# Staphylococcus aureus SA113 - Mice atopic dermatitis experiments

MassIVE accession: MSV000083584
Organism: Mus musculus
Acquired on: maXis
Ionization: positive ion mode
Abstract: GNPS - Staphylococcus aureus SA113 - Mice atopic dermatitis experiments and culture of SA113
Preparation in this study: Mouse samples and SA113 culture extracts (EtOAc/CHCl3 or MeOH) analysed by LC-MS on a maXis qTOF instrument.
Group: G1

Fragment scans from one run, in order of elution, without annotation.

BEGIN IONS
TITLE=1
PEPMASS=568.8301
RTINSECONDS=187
468.2425 8
339.2014 7
329.1749 3
325.1933 3
267.1516 6
243.1306 2
231.1142 10
230.1118 100
228.1706 3
226.1163 12
213.0876 3
198.1223 4
129.1015 2
END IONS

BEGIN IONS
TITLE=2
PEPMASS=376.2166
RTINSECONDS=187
345.1266 5
343.2076 5
324.1548 5
267.1726 6
267.1530 5
263.0320 5
246.1239 5
245.1297 29
245.0901 8
230.1552 10
229.1558 100
229.1131 5
217.1315 16
212.1058 5
201.0873 5
172.0913 5
155.0213 5
120.0809 10
END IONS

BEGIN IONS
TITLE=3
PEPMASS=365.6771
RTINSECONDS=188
362.2198 10
340.1333 10
324.1615 11
287.1407 9
285.1743 9
267.1647 11
249.1212 10
244.1644 100
243.0795 15
236.1391 9
217.1331 23
217.1030 11
215.0952 10
197.1110 10
167.0816 50
163.0802 9
145.0664 11
120.0784 12
END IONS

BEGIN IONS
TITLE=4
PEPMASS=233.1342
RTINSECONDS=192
217.1383 8
216.1284 10
215.1283 100
209.0766 5
198.1168 13
197.1179 95
187.0932 29
179.1013 7
169.0842 18
161.0950 11
151.0736 56
141.0934 13
133.0971 10
133.0633 7
124.0854 6
123.0811 42
109.0986 6
95.0852 9
END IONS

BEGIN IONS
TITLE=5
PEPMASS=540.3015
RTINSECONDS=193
537.3088 4
440.2551 4
409.2518 7
391.2379 3
325.1821 5
316.1854 15
312.1909 4
308.1960 4
307.1500 6
229.1385 5
228.1357 27
216.1396 9
215.1386 100
211.1446 4
201.1432 8
200.1397 44
183.1135 3
155.1163 3
END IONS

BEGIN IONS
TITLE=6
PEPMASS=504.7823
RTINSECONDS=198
468.2418 4
339.2072 4
329.1880 5
325.1859 4
307.1607 4
257.1797 5
242.1515 4
232.1179 4
231.1099 6
230.1125 100
230.0713 8
226.1189 13
215.1404 3
214.1568 3
213.0847 9
198.1230 6
197.1304 4
169.1305 5
END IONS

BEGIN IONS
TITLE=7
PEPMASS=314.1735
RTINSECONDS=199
312.1862 9
302.1293 12
297.2041 12
291.0718 9
279.1630 9
277.1741 10
277.1407 9
251.0931 10
245.1272 100
232.0901 12
228.0952 12
217.1353 20
203.0622 10
196.0756 13
177.0948 16
166.0617 11
125.0873 17
86.0964 25
END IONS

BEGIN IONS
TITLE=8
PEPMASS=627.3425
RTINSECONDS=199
627.3476 100
624.0328 5
530.2964 6
399.2025 5
385.2340 6
384.2307 20
383.2280 62
339.1853 3
308.1502 3
287.1692 3
286.1754 21
270.1393 3
252.1331 4
245.1272 11
230.1570 9
229.1536 57
229.1207 4
217.1342 8
END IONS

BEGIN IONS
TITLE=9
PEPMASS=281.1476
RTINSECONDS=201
279.2242 27
279.1310 25
263.1583 53
263.1121 28
245.2347 24
235.1985 27
227.1297 31
207.0847 26
187.1116 100
184.1060 31
158.9932 22
147.1137 30
147.0817 33
132.1003 31
113.0321 26
109.0992 21
107.0464 48
93.0699 27
END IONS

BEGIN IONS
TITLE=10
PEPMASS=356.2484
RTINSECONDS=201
356.2527 100
354.1941 11
337.1537 4
323.1862 3
320.1484 4
301.1773 4
259.1935 3
258.1880 9
257.1843 64
221.1112 4
213.1190 4
197.1277 17
195.1373 4
195.0984 3
183.1485 5
169.1319 9
98.0557 4
95.0838 4
END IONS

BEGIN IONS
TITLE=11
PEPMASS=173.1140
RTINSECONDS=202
173.1168 100
155.0602 8
150.0156 8
117.0894 7
END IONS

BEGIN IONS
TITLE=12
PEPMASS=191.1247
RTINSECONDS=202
186.9478 3
174.1181 15
173.1162 100
173.0768 5
146.9970 6
144.1132 5
117.0869 5
100.0763 5
99.0782 33
96.0876 5
END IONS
